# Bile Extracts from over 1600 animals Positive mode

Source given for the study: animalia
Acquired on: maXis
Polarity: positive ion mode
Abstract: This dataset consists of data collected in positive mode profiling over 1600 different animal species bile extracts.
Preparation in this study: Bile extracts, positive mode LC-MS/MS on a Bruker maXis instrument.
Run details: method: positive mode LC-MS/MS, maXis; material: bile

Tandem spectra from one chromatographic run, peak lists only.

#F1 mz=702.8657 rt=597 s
430.936 3
430.889 2
362.929 7
304.063 3
303.083 8
294.938 10
243.919 2
227.962 3
226.952 100
226.874 2
200.947 3
192.928 2
184.073 3
158.962 16
138.985 2

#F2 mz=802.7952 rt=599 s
800.694 6
800.580 6
800.494 8
609.495 7
601.426 9
601.390 7
599.562 9
531.339 6
505.363 6
394.870 7
392.885 9
362.933 21
336.901 8
336.880 7
324.891 6
324.845 5
310.923 8
303.109 7
303.071 14
299.126 6
270.978 19
233.084 6
227.916 6
226.952 100
218.928 7
216.923 5
200.951 45
158.965 31
135.007 22

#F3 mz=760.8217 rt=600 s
556.245 4
498.896 6
478.842 5
430.914 5
430.868 4
422.249 4
421.238 5
420.887 10
420.845 6
411.003 4
352.896 10
303.077 6
285.917 5
270.965 4
268.944 4
227.951 4
226.952 100
224.081 5
218.920 13
217.930 9
216.923 35
213.013 4
200.951 20
158.970 20
149.038 5
101.078 4

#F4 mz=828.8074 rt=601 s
826.638 7
825.522 7
759.558 5
690.557 7
463.151 5
423.954 5
422.882 9
421.881 7
420.881 12
420.844 5
362.923 18
354.886 11
352.901 26
352.794 5
336.936 5
305.031 5
303.093 13
300.958 5
294.938 13
284.995 6
283.988 5
282.275 7
270.981 7
266.255 5
252.261 5
226.951 100
218.918 19
216.923 52
213.022 5
200.957 19
200.875 5
184.074 11
158.965 13
135.004 6

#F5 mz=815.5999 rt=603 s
815.593 100
813.622 9
747.575 7
614.511 6
613.451 12
611.363 6
559.355 11
532.325 8
520.361 10
519.359 11
472.905 20
456.824 7
407.965 8
352.900 7
349.233 5
336.914 15
329.250 5
320.235 6
319.226 8
303.067 6
271.987 9
270.979 36
254.104 6
243.957 6
226.952 24
216.927 12
200.954 56
200.921 10
184.075 9
174.952 9
171.108 6
170.967 5
158.966 11
151.010 7
135.006 22
134.036 7

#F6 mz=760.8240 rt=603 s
758.428 5
691.513 8
690.585 12
623.416 5
611.987 6
571.474 5
559.427 5
488.881 5
430.912 7
420.897 7
352.893 20
352.824 5
336.929 12
328.236 5
314.219 5
303.080 11
298.025 5
286.969 6
284.893 7
270.956 7
226.951 100
218.918 19
216.920 33
211.083 5
209.071 5
200.952 28
158.968 19
135.002 6

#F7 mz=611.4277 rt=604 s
611.426 100
609.349 1
556.374 1
555.361 3
555.319 1
341.162 1
336.915 1
304.090 3
304.068 2
303.085 17
303.011 1
270.977 4
247.017 1
245.072 1
226.956 2
216.923 1
202.984 1
202.954 1
200.956 14
200.908 1
158.953 1
149.022 2
135.004 4
134.019 1

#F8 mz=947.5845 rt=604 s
945.731 4
675.344 5
613.436 8
612.431 32
612.338 4
612.268 6
611.431 96
611.300 7
611.256 5
540.893 6
474.937 12
472.882 9
446.924 5
437.186 4
430.904 4
420.889 7
404.905 11
400.841 5
362.938 7
360.146 16
359.145 100
337.111 4
336.927 18
304.095 4
303.076 14
273.119 5
270.977 21
265.023 4
264.273 7
262.965 4
226.947 34
218.922 5
216.921 5
200.956 15
169.107 5
158.965 16

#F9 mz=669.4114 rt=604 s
669.415 12
667.544 9
601.420 5
485.361 4
326.904 5
325.899 4
314.989 4
311.293 6
304.074 9
303.080 100
303.033 11
301.061 5
270.978 9
270.945 5
269.993 5
226.954 43
218.926 6
215.185 5
200.958 14
158.963 22
149.020 4
134.999 8

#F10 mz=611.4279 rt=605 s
611.425 100
608.407 1
556.338 1
556.257 1
555.353 2
553.450 1
502.095 1
336.947 1
336.915 1
304.230 1
304.086 2
304.043 1
303.084 13
270.977 4
245.078 1
226.946 2
216.917 1
211.130 1
202.948 1
202.013 1
200.954 10
149.023 1
149.004 1
142.935 1
135.006 4

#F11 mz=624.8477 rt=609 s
623.029 22
622.896 5
622.023 100
621.468 4
558.010 11
540.004 22
478.958 3
477.993 6
475.997 4
455.987 8
415.980 6
415.948 4
413.970 4
393.972 3
352.890 3
341.350 3
340.361 5
340.247 4
336.915 3
311.302 3
311.256 3
304.095 4
303.086 7
303.057 3
287.940 3
284.910 3
227.949 4
226.951 34
218.921 3
217.076 3
216.921 12
200.954 11
176.064 4
158.968 20
134.999 4
126.005 3

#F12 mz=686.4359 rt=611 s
686.437 100
683.553 6
619.518 7
618.513 12
617.521 13
416.987 6
359.148 11
326.233 7
320.233 11
304.093 11
303.077 47
266.171 6
226.953 32
218.891 6
200.951 19
200.915 8
175.961 8
158.962 15
149.021 7
122.100 7

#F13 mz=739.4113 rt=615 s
672.430 7
671.425 13
305.091 3
304.087 17
303.083 100
149.024 2

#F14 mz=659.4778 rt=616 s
657.522 6
656.523 5
593.482 13
592.493 42
591.496 100
591.397 9
390.966 4
377.253 5
301.216 17
216.914 6
200.947 5
158.963 9

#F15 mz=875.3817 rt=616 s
872.669 3
673.448 2
672.433 14
672.391 5
671.428 33
671.311 4
595.497 3
464.967 3
336.914 3
304.086 22
304.004 3
303.082 100
229.131 2
226.951 84
216.923 3
200.957 5
158.965 69
158.934 5

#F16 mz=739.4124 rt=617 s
672.431 6
671.424 11
305.091 4
304.087 22
303.083 100
303.017 5
149.026 3

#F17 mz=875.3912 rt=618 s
872.662 3
806.646 5
673.432 7
672.433 7
672.300 4
671.422 28
595.500 5
430.916 5
362.929 4
336.926 3
336.897 3
330.065 3
304.090 14
303.084 100
270.999 3
270.939 3
228.961 4
226.951 77
226.902 5
216.925 6
158.965 43
135.002 5

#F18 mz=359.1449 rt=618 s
359.144 100
315.137 5
304.082 5
303.088 5
303.050 5
200.163 5
158.967 5
149.027 19

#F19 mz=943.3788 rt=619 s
672.432 22
671.428 25
634.886 4
538.997 3
532.941 3
518.853 4
472.920 6
464.880 5
430.908 4
404.921 4
395.904 3
393.187 4
363.928 4
362.935 11
362.870 4
336.934 10
329.159 4
314.004 3
305.091 4
304.077 14
303.086 100
294.947 8
283.290 4
270.976 9
226.950 57
200.959 6
158.964 17

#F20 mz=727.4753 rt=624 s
725.578 8
725.502 5
686.433 25
686.363 5
685.420 36
685.328 6
661.477 8
593.500 16
592.498 39
591.500 100
354.238 5
304.093 5
303.090 20
227.962 5
226.954 25
218.926 8
158.967 11
135.005 9

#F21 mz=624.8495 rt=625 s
623.029 18
622.031 100
621.914 10
621.832 5
559.009 3
558.017 5
540.993 3
540.002 26
477.993 10
476.892 3
455.971 6
421.221 3
415.969 5
413.936 3
353.346 3
351.955 6
340.357 4
334.878 3
332.914 4
311.282 4
310.126 3
284.991 3
266.930 5
264.270 8
243.016 3
226.951 27
218.908 4
218.847 3
216.924 20
208.964 4
200.955 9
158.963 11
144.000 3
135.009 4

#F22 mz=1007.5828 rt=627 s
1004.746 4
838.799 4
672.436 17
672.399 7
671.408 29
671.282 4
610.916 4
598.819 5
498.894 5
464.887 9
446.692 4
437.179 4
430.906 16
407.933 4
404.897 4
394.883 6
362.922 21
360.148 17
359.145 60
329.234 5
325.220 4
323.988 4
312.037 5
305.089 7
304.085 6
304.057 7
303.082 100
294.932 4
270.970 6
268.160 4
264.214 5
227.957 7
226.951 55
216.922 10
200.956 9
158.965 11

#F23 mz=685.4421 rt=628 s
685.439 13
617.509 2
317.102 2
305.090 4
304.090 16
303.084 100
303.000 2
226.955 5
149.027 3

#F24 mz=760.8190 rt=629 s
542.493 4
488.877 4
421.224 6
416.009 4
362.922 5
354.893 9
352.903 14
336.934 16
304.068 4
303.090 12
294.949 7
284.914 5
270.974 9
226.953 100
226.866 7
218.924 9
217.929 8
216.921 28
200.954 22
158.965 23
135.004 8

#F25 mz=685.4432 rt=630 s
685.442 10
317.098 3
304.087 13
303.085 100
226.955 3
149.026 5

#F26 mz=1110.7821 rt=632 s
886.742 6
838.834 7
770.844 7
769.553 5
711.022 6
703.883 7
702.878 11
635.867 7
634.864 12
634.817 5
618.545 9
593.503 5
566.896 21
499.928 10
498.880 25
447.870 5
432.896 6
430.908 79
430.785 11
363.921 7
362.924 56
362.863 7
336.927 6
303.085 8
294.936 22
270.983 6
243.931 6
226.953 100
216.928 6
200.921 6
158.967 21
135.006 6

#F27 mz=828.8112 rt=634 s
826.543 9
825.545 7
759.585 7
757.436 5
625.855 5
591.466 6
558.910 6
556.232 6
488.872 7
430.924 9
425.234 5
420.863 7
362.930 11
359.115 5
354.890 10
352.898 30
336.928 8
304.086 7
303.080 16
294.926 14
270.978 9
253.107 8
227.957 6
226.955 100
226.903 7
218.922 16
216.923 31
200.955 7
184.074 14
158.962 9

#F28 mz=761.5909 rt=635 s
761.589 62
759.573 18
759.494 7
758.616 9
623.473 8
551.493 14
507.361 6
506.355 12
505.355 14
505.328 13
483.374 9
430.926 8
422.886 7
420.883 12
420.820 6
362.921 8
353.908 6
352.901 12
336.933 7
303.085 13
294.941 10
270.979 10
228.961 8
227.129 8
226.954 100
218.923 24
216.925 42
211.093 20
211.056 7
209.076 10
200.945 12
189.106 6
177.070 5
158.966 40
120.981 6
98.108 6

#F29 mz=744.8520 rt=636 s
606.495 5
521.855 4
491.332 9
472.900 4
420.803 4
406.948 5
404.903 8
362.930 5
362.900 4
336.926 23
310.958 4
303.098 4
271.964 4
270.978 34
269.988 8
243.933 4
226.952 43
202.966 5
200.953 100
200.914 8
196.075 6
158.966 10
135.007 12

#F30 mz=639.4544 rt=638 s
639.454 100
637.488 2
583.387 3
437.163 2
364.929 2
359.139 3
315.129 2
311.280 3
304.086 3
303.080 16
299.119 3
244.969 2
243.950 2
228.954 3
227.957 2
227.924 2
226.953 8
200.953 5
197.965 1
162.049 4
158.966 7
158.945 3
149.020 3

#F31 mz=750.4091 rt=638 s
747.564 3
713.418 2
713.345 2
712.382 21
711.380 57
711.230 2
710.383 44
710.211 2
709.375 100
695.341 2
694.327 2
693.353 3
617.522 3
360.149 2
336.929 2
303.076 2
276.941 2
270.979 6
226.951 10
216.922 4
200.948 3
158.966 6
135.008 3

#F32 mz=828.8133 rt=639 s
826.567 10
825.539 12
825.206 6
760.565 6
556.856 7
548.556 5
490.870 5
488.869 12
430.924 7
430.882 6
421.874 7
420.895 9
362.890 7
352.898 13
336.928 6
304.089 13
304.048 8
303.081 44
302.958 5
294.927 7
288.063 5
270.970 13
249.111 5
232.911 5
227.954 5
226.952 100
218.914 11
216.929 32
200.952 9
184.070 9
158.969 6
153.021 6
136.011 5

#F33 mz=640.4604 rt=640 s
640.464 100
583.391 11
437.200 7
321.100 7
317.245 21
311.304 7
310.922 7
304.092 13
303.085 49
301.126 9
283.262 8
280.973 7
270.986 8
264.274 16
243.944 14
228.959 9
226.954 20
200.960 7
200.927 10
176.067 8
174.961 7
158.967 19
149.107 7
134.967 8

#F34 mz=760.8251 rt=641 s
757.611 6
610.899 5
558.224 8
430.906 8
422.894 6
420.868 6
362.913 10
354.895 5
352.895 16
352.827 4
336.927 7
294.934 5
288.990 5
284.915 6
270.980 11
270.950 4
239.217 5
238.136 4
226.952 100
226.888 7
220.003 5
218.920 17
216.924 55
210.112 7
209.082 5
201.927 4
200.956 15
184.047 5
182.074 5
176.070 5
171.108 5
158.967 19
135.003 6
133.990 5

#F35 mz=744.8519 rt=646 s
631.690 3
605.507 5
599.502 4
540.894 4
530.831 3
472.903 9
406.941 8
404.924 17
359.125 5
338.962 5
337.894 3
336.932 18
294.944 7
272.016 4
270.979 25
226.951 36
200.954 100
158.966 9
135.005 8

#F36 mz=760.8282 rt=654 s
758.616 5
757.602 7
621.527 6
505.377 6
430.915 5
422.883 4
421.887 5
420.875 8
362.920 5
354.900 6
352.881 9
336.926 6
313.225 5
298.037 5
286.988 4
284.916 11
270.980 5
269.913 4
227.953 7
226.955 100
218.922 11
216.928 27
200.954 22
183.073 4
176.069 7
158.964 27
135.007 8
134.991 5
97.109 6

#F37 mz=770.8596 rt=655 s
430.917 10
362.927 10
294.935 6
294.891 2
270.967 2
228.967 2
227.956 4
226.953 100
158.965 14

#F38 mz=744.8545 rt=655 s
651.780 4
600.949 4
545.447 6
519.361 5
498.389 4
474.970 4
430.920 6
407.969 4
406.937 5
404.927 13
404.869 6
373.194 5
336.920 20
320.945 4
270.976 30
253.179 5
226.947 15
225.107 6
202.969 4
200.955 100
200.913 7
158.964 7
158.945 9
134.995 16
134.955 6

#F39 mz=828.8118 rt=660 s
826.704 5
825.616 6
507.559 5
498.910 5
447.347 5
437.185 7
430.919 5
420.917 7
420.880 15
404.888 5
390.923 5
354.864 8
352.888 18
352.837 5
336.903 6
295.925 6
294.942 7
286.890 5
284.994 10
270.965 11
252.266 5
226.951 100
226.904 9
218.927 7
216.924 43
216.886 7
162.051 12
158.971 10

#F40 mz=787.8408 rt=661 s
653.443 6
532.358 6
531.352 6
502.284 6
430.903 6
380.971 7
380.949 7
378.921 7
378.866 11
362.909 11
344.174 6
340.364 6
336.924 7
312.993 7
312.032 6
311.911 7
294.933 15
270.970 12
246.932 6
244.981 14
244.959 6
243.944 24
242.938 8
226.953 100
218.918 7
209.075 31
200.955 26
197.075 6
184.072 9
176.065 13
158.963 15
